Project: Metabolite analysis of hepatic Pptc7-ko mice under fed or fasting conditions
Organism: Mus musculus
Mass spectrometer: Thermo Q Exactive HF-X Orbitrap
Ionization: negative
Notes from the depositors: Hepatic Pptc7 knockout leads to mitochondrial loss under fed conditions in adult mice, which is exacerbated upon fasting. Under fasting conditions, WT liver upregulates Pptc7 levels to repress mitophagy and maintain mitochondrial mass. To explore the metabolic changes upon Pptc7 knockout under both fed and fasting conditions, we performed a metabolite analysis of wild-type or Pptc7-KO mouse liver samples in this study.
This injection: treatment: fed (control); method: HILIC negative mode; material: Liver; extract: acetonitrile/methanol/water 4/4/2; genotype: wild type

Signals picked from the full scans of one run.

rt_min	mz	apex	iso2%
13.79	140.9852	1.1e6	-
13.80	154.9655	7.4e5	-
13.83	136.9349	6.0e5	-
13.84	155.1247	1.8e6	-
13.84	173.1032	1.6e6	-
13.84	91.0291	1.3e6	-
13.84	88.0393	1.2e6	-
13.84	140.9852	1.1e6	-
13.84	233.1529	8.3e5	-
13.86	133.0132	2.0e6	-
13.88	192.0423	1.6e6	-
13.92	96.9686	2.5e6	-
13.93	136.9902	2.6e6	-
13.93	140.9852	1.1e6	-
13.93	172.9153	6.8e5	-
13.96	116.0244	1.1e6	-
14.01	140.9852	9.7e5	-
14.02	76.9689	1.0e6	-
14.03	136.9902	2.4e6	-
14.06	155.0351	7.5e5	-
14.07	120.0373	1.3e6	-
14.10	690.7105	5.9e5	-
14.13	154.9669	7.2e5	-
14.17	76.9689	1.2e6	-
14.22	76.9688	1.0e6	-
14.24	84.9501	1.8e6	-
14.24	136.9349	6.3e5	-
14.25	133.0132	2.1e6	-
14.26	78.9580	2.8e6	-
14.26	140.9852	1.1e6	-
14.26	122.9842	5.9e5	-
14.27	191.0190	9.1e5	-
14.28	82.9531	5.0e6	-
14.28	96.9686	2.5e6	-
14.28	136.9902	2.4e6	-
14.28	194.9052	1.0e6	-
14.31	154.8752	1.7e6	-
14.31	91.0290	1.2e6	-
14.32	172.8091	1.6e6	-
14.32	154.9672	6.8e5	-
